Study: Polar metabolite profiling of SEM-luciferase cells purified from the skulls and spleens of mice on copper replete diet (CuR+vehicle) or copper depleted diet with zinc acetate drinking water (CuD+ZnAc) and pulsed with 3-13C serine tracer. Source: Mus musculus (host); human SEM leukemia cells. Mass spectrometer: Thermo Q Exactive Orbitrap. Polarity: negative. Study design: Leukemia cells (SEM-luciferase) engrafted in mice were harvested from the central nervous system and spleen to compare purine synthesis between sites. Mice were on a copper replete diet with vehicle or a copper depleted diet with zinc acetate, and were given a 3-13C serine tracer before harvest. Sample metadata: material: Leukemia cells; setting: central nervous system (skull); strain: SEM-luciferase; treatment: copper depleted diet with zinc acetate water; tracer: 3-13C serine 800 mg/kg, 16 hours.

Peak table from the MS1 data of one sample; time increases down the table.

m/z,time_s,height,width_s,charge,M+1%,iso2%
246.074,598,4.4e5,16,-,-,-
183.013,598,3.4e5,137,-,-,-
314.994,598,3.2e5,13,-,-,-
136.054,598,1.9e5,10,-,-,-
168.031,598,1.7e5,9,-,-,-
133.009,599,1.6e6,13,-,-,-
177.005,599,9.4e5,9,-,-,-
239.078,599,8.3e5,16,-,-,-
133.023,599,4.7e5,17,-,-,-
407.085,599,3.5e5,38,-,-,-
277.034,600,1.6e6,14,-,-,-
197.978,600,1.0e6,26,-,-,-
222.063,600,1.0e6,17,-,-,-
115.040,600,3.2e5,95,-,-,-
247.027,600,2.9e5,13,-,-,-
337.332,600,2.6e5,16,-,-,-
137.028,600,2.6e5,8,-,-,-
409.147,600,2.2e5,13,-,-,-
319.013,601,3.5e6,12,1,13,-
161.046,601,3.0e6,20,-,-,-
332.032,601,2.2e6,16,-,-,-
401.017,601,1.4e6,16,-,-,-
318.016,601,1.1e6,10,-,-,-
299.016,601,7.1e5,15,-,-,-
159.011,601,4.4e5,15,-,-,-
320.076,601,4.1e5,16,-,-,-
117.008,601,3.9e5,10,-,-,-
217.031,601,2.2e5,10,-,-,-
230.992,602,9.8e5,13,-,-,-
350.043,602,8.3e5,16,-,-,-
336.063,602,6.1e5,14,-,-,-
198.018,602,4.4e5,14,-,-,-
229.987,602,3.4e5,24,-,-,-
198.062,602,2.9e5,30,-,-,-
294.985,602,2.9e5,18,-,-,-
214.049,602,2.7e5,14,-,-,-
351.039,603,3.9e6,17,-,-,-
319.038,603,4.9e5,12,-,-,-
238.977,603,3.8e5,13,-,-,-
307.049,603,3.7e5,7,-,-,-
119.017,603,3.5e5,9,-,-,-
201.039,603,3.1e5,12,-,-,-
269.213,603,3.1e5,29,-,-,-
148.044,603,3.0e5,22,-,-,-
229.036,603,2.8e5,15,-,-,-
314.029,603,2.3e5,9,-,-,-
129.056,603,1.9e5,7,-,-,-
214.985,603,1.8e5,8,-,-,-
71.014,604,2.5e6,20,-,-,-
303.037,604,1.8e6,20,1,15,55
174.013,604,1.1e6,26,-,-,-
118.952,604,1.0e6,36,-,-,-
252.974,604,1.0e6,13,-,-,-
181.061,604,8.3e5,15,-,-,-
309.047,604,8.1e5,22,-,-,-
225.062,604,5.7e5,14,-,-,-
308.993,604,5.7e5,13,-,-,-
124.023,604,4.5e5,32,-,-,-
149.046,604,4.4e5,15,-,-,-
396.973,604,3.4e5,5,-,-,-
171.103,604,2.5e5,23,-,-,-
221.061,606,2.9e6,13,-,-,-
133.019,606,2.2e6,16,-,-,-
112.988,606,1.7e6,44,-,-,-
132.974,606,7.5e5,13,-,-,-
265.057,606,7.2e5,18,-,-,-
133.057,606,6.7e5,13,-,-,-
215.033,606,5.8e5,16,-,-,-
133.025,606,5.5e5,10,-,-,-
314.021,606,4.3e5,15,-,-,-
481.065,606,2.7e5,18,-,-,-
173.082,606,2.5e5,18,-,-,-
136.986,606,2.0e5,5,-,-,-
155.000,607,3.0e6,10,-,-,-
170.994,607,2.3e6,17,-,-,-
316.037,607,8.7e5,15,-,-,-
141.020,607,5.5e5,32,-,-,-
684.054,607,4.8e5,13,-,-,-
324.067,607,4.7e5,33,-,-,-
259.047,607,3.9e5,28,-,-,-
301.021,607,3.6e5,22,-,-,-
207.052,607,2.9e5,13,-,-,-
125.036,607,2.8e5,22,-,-,-
162.049,607,2.4e5,12,-,-,-
164.036,607,2.3e5,25,-,-,-
197.971,607,2.1e5,15,-,-,-
274.142,607,2.0e5,7,-,-,-
266.968,607,2.0e5,10,-,-,-
543.032,608,1.6e6,15,-,-,-
641.010,608,7.0e5,12,-,-,-
738.988,608,4.7e5,13,-,-,-
198.005,608,3.2e5,52,-,-,-
281.250,608,2.9e5,14,-,-,-
331.031,608,2.0e5,15,-,-,-
317.033,609,3.2e6,15,1,14,-
307.032,609,1.7e6,17,-,-,-
172.002,609,4.8e5,21,-,-,-
662.992,609,4.7e5,12,-,-,-
393.050,609,4.0e5,20,-,-,-
465.071,609,3.7e5,13,-,-,-
568.984,609,3.7e5,25,-,-,-
380.052,609,2.8e5,18,-,-,-
321.002,609,2.7e5,16,-,-,-
144.997,609,2.3e5,7,-,-,-
423.060,609,1.9e5,7,-,-,-
313.166,609,1.9e5,14,-,-,-
665.184,609,1.8e5,7,-,-,-
315.018,610,1.6e6,13,1,18,-
564.966,610,8.8e5,10,-,-,-
373.024,610,4.5e5,12,-,-,-
257.031,610,4.0e5,17,-,-,-
782.031,610,3.8e5,7,-,-,-
263.041,610,3.2e5,14,-,-,-
130.040,610,2.8e5,8,-,-,-
273.026,610,1.8e5,8,-,-,-
365.038,611,2.3e6,28,1,16,-
80.965,611,2.1e6,39,-,-,-
565.015,611,8.3e5,14,-,-,-
361.020,611,7.9e5,13,-,-,-
891.119,611,5.3e5,10,-,-,-
461.059,611,5.0e5,16,-,-,-
195.030,611,3.2e5,26,-,-,-
185.969,611,2.0e5,9,-,-,-
423.079,611,1.8e5,9,-,-,-
323.063,613,3.0e6,33,-,-,-
467.037,613,1.2e6,12,-,-,-
88.988,613,1.0e6,49,-,-,-
277.039,613,6.6e5,10,-,-,-
343.009,613,5.7e5,10,-,-,-
445.087,613,5.4e5,9,-,-,-
222.023,613,4.2e5,15,-,-,-
391.090,613,3.7e5,8,-,-,-
138.002,613,3.0e5,7,-,-,-
382.552,614,8.8e5,15,-,-,-
629.139,614,6.5e5,12,-,-,-
380.065,614,5.6e5,18,-,-,-
247.047,614,3.4e5,48,-,-,-
150.981,614,3.3e5,10,-,-,-
493.066,614,2.8e5,14,-,-,-
171.030,614,2.6e5,21,-,-,-
467.086,614,2.6e5,17,-,-,-
187.062,614,2.4e5,15,-,-,-
190.012,614,2.0e5,9,-,-,-
348.027,615,4.1e6,23,-,-,-
406.033,615,2.0e6,38,-,-,-
135.020,615,1.2e6,10,-,-,-
197.997,615,1.1e6,40,-,-,-
386.018,615,1.1e6,12,-,-,-
389.018,615,9.6e5,10,-,-,-
477.071,615,7.6e5,24,-,-,-
175.033,615,4.8e5,9,-,-,-
426.043,615,4.2e5,8,-,-,-
123.009,615,4.1e5,16,-,-,-
213.041,615,3.3e5,17,-,-,-
866.130,615,3.3e5,8,-,-,-
451.074,615,2.8e5,9,-,-,-
433.063,615,2.5e5,13,-,-,-
291.037,615,2.4e5,10,-,-,-
140.018,615,2.3e5,8,-,-,-
260.993,615,1.8e5,9,-,-,-
408.033,616,1.2e6,12,1,26,-
297.884,616,7.7e5,18,-,-,-
203.068,616,4.8e5,10,-,-,-
392.017,616,4.4e5,7,-,-,-
405.013,616,2.8e5,10,-,-,-
265.149,616,2.8e5,28,-,-,-
167.005,616,2.5e5,7,-,-,-
388.022,616,2.5e5,6,-,-,-
224.057,616,2.3e5,10,-,-,-
128.010,616,1.7e5,8,-,-,-
377.014,617,2.2e6,13,1,14,-
197.978,617,1.1e6,36,-,-,-
157.015,617,9.3e5,60,-,-,-
153.991,617,5.9e5,61,-,-,-
249.062,617,4.5e5,18,-,-,-
182.013,617,3.1e5,13,-,-,-
91.022,617,2.4e5,13,-,-,-
159.067,617,2.4e5,12,-,-,-
124.003,617,2.1e5,9,-,-,-
144.067,617,2.0e5,12,-,-,-
289.034,618,2.0e6,14,-,-,-
88.988,618,1.2e6,6,-,-,-
423.054,618,7.7e5,7,-,-,-
653.079,618,5.3e5,12,-,-,-
267.016,618,3.3e5,16,-,-,-
449.154,618,2.2e5,8,-,-,-
207.030,618,2.0e5,6,-,-,-
228.997,619,1.6e6,17,-,-,-
326.975,619,8.0e5,10,-,-,-
427.967,619,2.8e5,16,-,-,-
497.058,619,2.4e5,7,-,-,-
209.019,621,9.2e5,17,-,-,-
154.051,621,4.7e5,38,-,-,-
535.039,622,1.2e6,15,1,18,-
135.037,622,6.9e5,17,-,-,-
124.041,622,4.2e5,21,-,-,-
226.997,622,4.1e5,15,-,-,-
207.005,622,3.8e5,10,-,-,-
89.006,622,3.3e5,18,-,-,-
167.989,622,3.0e5,23,-,-,-
448.006,622,2.9e5,10,-,-,-
476.074,622,2.5e5,13,-,-,-
143.072,622,1.6e5,13,-,-,-
217.036,623,2.4e6,15,-,-,-
415.038,623,1.8e6,18,1,19,-
157.012,623,1.1e6,14,-,-,-
307.049,623,1.0e6,16,-,-,-
279.053,623,9.1e5,13,-,-,-
437.020,623,6.7e5,9,-,-,-
438.984,623,3.5e5,11,-,-,-
210.983,623,3.1e5,23,-,-,-
130.051,623,2.9e5,101,-,-,-
105.758,623,2.5e5,15,-,-,-
261.026,623,2.2e5,14,-,-,-
156.013,623,2.0e5,6,-,-,-
100.012,623,1.8e5,21,-,-,-
603.968,624,2.7e6,14,1,15,-
346.057,624,2.6e6,24,1,18,-
456.994,624,1.7e6,16,-,-,-
483.045,624,6.6e5,22,-,-,-
689.059,624,4.9e5,16,-,-,-
744.988,624,4.0e5,10,-,-,-
668.993,624,3.6e5,18,-,-,-
152.987,624,2.5e5,16,-,-,-
163.077,624,2.1e5,12,-,-,-
263.476,625,4.6e6,15,2,29,-
527.957,625,1.6e6,16,1,44,27
72.993,625,1.2e6,35,-,-,-
264.475,625,7.7e5,14,-,-,-
284.979,625,5.2e5,14,-,-,-
281.464,625,3.4e5,10,-,-,-
306.052,625,3.0e5,12,-,-,-
104.036,625,2.3e5,51,-,-,-
88.988,626,1.6e6,8,-,-,-
285.050,626,1.5e6,18,-,-,-
158.926,626,1.2e6,17,-,-,-
735.997,626,8.7e5,13,1,40,-
278.953,626,6.8e5,13,-,-,-
135.072,626,5.3e5,18,-,-,-
144.997,626,4.0e5,24,-,-,-
545.969,626,2.7e5,11,-,-,-
95.014,626,2.2e5,16,-,-,-
252.491,627,2.3e6,13,2,19,-
135.026,627,1.4e6,18,-,-,-
625.953,627,1.2e6,17,-,-,-
184.002,627,6.4e5,11,-,-,-
453.022,627,5.5e5,14,-,-,-
546.503,627,4.9e5,10,-,-,-
558.913,627,4.9e5,13,-,-,-
126.499,627,4.7e5,13,-,-,-
311.063,627,4.2e5,9,-,-,-
158.922,627,3.0e5,16,-,-,-
478.074,627,2.9e5,10,-,-,-
317.053,627,2.9e5,11,-,-,-
136.054,627,2.4e5,57,-,-,-
218.039,627,2.3e5,13,-,-,-
171.103,627,2.1e5,24,-,-,-
408.012,627,1.8e5,10,-,-,-
516.975,629,1.6e6,11,2,67,-
263.945,629,9.2e5,14,-,-,-
533.207,629,6.7e5,24,-,-,-
522.044,629,6.7e5,13,-,-,-
519.192,629,5.5e5,16,-,-,-
269.213,629,2.3e5,17,-,-,-
506.029,630,1.7e6,15,-,-,-
587.033,630,1.2e6,15,1,25,-
197.996,630,1.1e6,52,-,-,-
267.037,630,6.5e5,22,-,-,-
510.000,630,4.2e5,11,-,-,-
392.905,630,4.0e5,13,-,-,-
368.010,630,3.7e5,16,-,-,-
439.098,630,3.3e5,10,-,-,-
335.044,630,3.2e5,46,-,-,-
277.944,630,3.1e5,16,-,-,-
333.020,630,2.9e5,93,-,-,-
490.118,630,2.7e5,7,-,-,-
98.974,630,2.7e5,16,-,-,-
166.051,630,2.3e5,37,-,-,-
291.037,630,2.2e5,24,-,-,-
138.002,630,2.0e5,11,-,-,-
263.953,630,1.6e5,9,-,-,-
304.983,631,1.1e6,22,-,-,-
243.015,631,8.5e5,14,-,-,-
195.052,631,6.8e5,20,-,-,-
543.945,631,6.4e5,16,-,-,-
506.040,631,6.2e5,13,-,-,-
96.978,631,6.2e5,10,-,-,-
380.037,631,5.8e5,26,-,-,-
547.223,631,4.7e5,15,-,-,-
396.043,631,3.2e5,12,-,-,-
928.110,631,2.8e5,12,-,-,-
294.180,631,2.8e5,22,-,-,-
465.478,631,2.8e5,10,-,-,-
170.958,631,2.6e5,9,-,-,-
417.010,631,2.1e5,14,-,-,-
521.061,631,1.9e5,10,-,-,-
417.023,632,1.1e6,16,1,16,-
135.051,632,7.5e5,9,-,-,-
280.024,632,3.7e5,16,-,-,-
197.999,632,3.7e5,9,-,-,-
457.997,632,3.1e5,15,-,-,-
96.960,633,7.9e5,21,-,-,-
294.016,633,3.0e5,14,-,-,-
115.077,633,2.5e5,10,-,-,-
257.031,633,1.8e5,23,-,-,-
379.034,634,4.1e6,31,-,-,-
289.116,634,1.7e6,13,1,11,-
909.997,634,1.6e6,10,1,24,-
175.036,634,1.3e6,5,-,-,-
200.994,634,1.0e6,12,-,-,-
378.038,634,9.6e5,23,-,-,-
189.052,634,9.0e5,16,-,-,-
969.056,634,3.7e5,10,-,-,-
173.046,634,3.4e5,60,-,-,-
106.023,634,2.3e5,28,-,-,-
424.056,634,1.7e5,12,-,-,-
151.041,634,1.5e5,13,-,-,-
112.988,636,1.2e6,62,-,-,-
262.953,636,8.4e5,15,-,-,-
732.052,636,5.4e5,18,-,-,-
522.955,636,3.6e5,16,-,-,-
449.038,636,3.0e5,29,-,-,-
91.022,636,2.8e5,80,-,-,-
87.020,636,2.2e5,14,-,-,-
891.034,636,2.0e5,8,-,-,-
180.522,637,2.7e6,15,2,22,-
424.979,637,1.6e6,15,1,16,-
869.054,637,1.5e6,13,1,36,15
359.991,637,1.3e6,14,-,-,-
602.989,637,7.4e5,33,1,28,-
500.974,637,7.3e5,14,-,-,-
282.085,637,6.4e5,16,-,-,-
807.003,637,5.4e5,10,-,-,-
290.969,637,5.3e5,18,-,-,-
164.029,637,4.2e5,20,-,-,-
229.013,637,3.5e5,9,-,-,-
321.002,637,3.3e5,14,-,-,-
150.042,637,2.8e5,9,-,-,-
156.013,637,2.7e5,33,-,-,-
571.079,637,2.6e5,12,-,-,-
148.044,637,2.3e5,77,-,-,-
130.999,637,2.3e5,47,-,-,-
309.047,638,1.2e6,20,-,-,-
154.015,638,1.0e6,94,-,-,-
460.030,638,9.5e5,13,-,-,-
725.113,638,5.5e5,8,-,-,-
308.979,639,2.2e6,15,-,-,-
197.978,639,1.2e6,35,-,-,-
384.034,639,1.0e6,14,-,-,-
372.005,639,9.0e5,15,-,-,-
766.060,639,8.5e5,12,1,35,-
371.540,639,4.3e5,13,-,-,-
424.078,639,3.9e5,16,-,-,-
744.087,639,3.3e5,15,-,-,-
130.040,639,2.5e5,24,-,-,-
224.057,639,2.0e5,31,-,-,-
285.026,639,1.9e5,10,-,-,-
123.996,639,1.8e5,16,-,-,-
570.076,640,1.2e6,14,-,-,-
319.045,640,9.6e5,14,-,-,-
211.002,640,8.9e5,18,-,-,-
536.070,640,6.6e5,12,-,-,-
197.912,640,3.5e5,66,-,-,-
338.990,640,3.0e5,15,-,-,-
395.029,640,2.7e5,9,-,-,-
633.003,640,2.0e5,13,-,-,-
153.946,640,1.9e5,15,-,-,-
409.033,640,1.7e5,10,-,-,-
440.953,640,1.7e5,8,-,-,-
272.001,641,7.3e5,14,-,-,-
262.995,641,2.1e5,8,-,-,-
123.995,641,1.5e5,7,-,-,-
353.010,642,4.4e5,16,-,-,-
299.042,642,3.0e5,20,-,-,-
383.048,642,2.5e5,46,-,-,-
189.041,642,2.5e5,44,-,-,-
294.180,642,2.4e5,49,-,-,-
265.149,642,2.3e5,10,-,-,-
80.965,644,2.1e6,66,-,-,-
261.967,644,9.7e5,15,-,-,-
461.059,644,7.0e5,20,1,28,-
396.972,644,3.8e5,23,-,-,-
767.252,644,3.5e5,16,-,-,-
161.994,644,2.4e5,23,-,-,-
492.944,644,2.3e5,16,-,-,-
201.077,644,1.6e5,10,-,-,-
203.104,645,8.5e5,14,-,-,-
868.300,645,4.3e5,22,-,-,-
353.053,645,3.5e5,21,-,-,-
216.929,645,2.4e5,36,-,-,-
379.090,646,6.1e5,43,-,-,-
317.148,646,2.3e5,10,-,-,-
197.019,646,2.1e5,8,-,-,-
317.033,646,1.6e5,16,-,-,-
127.040,646,1.4e5,14,-,-,-
187.062,647,2.6e5,49,-,-,-
281.052,647,2.5e5,17,-,-,-
426.043,647,2.3e5,12,-,-,-
214.001,647,2.1e5,64,-,-,-
221.031,647,1.8e5,14,-,-,-
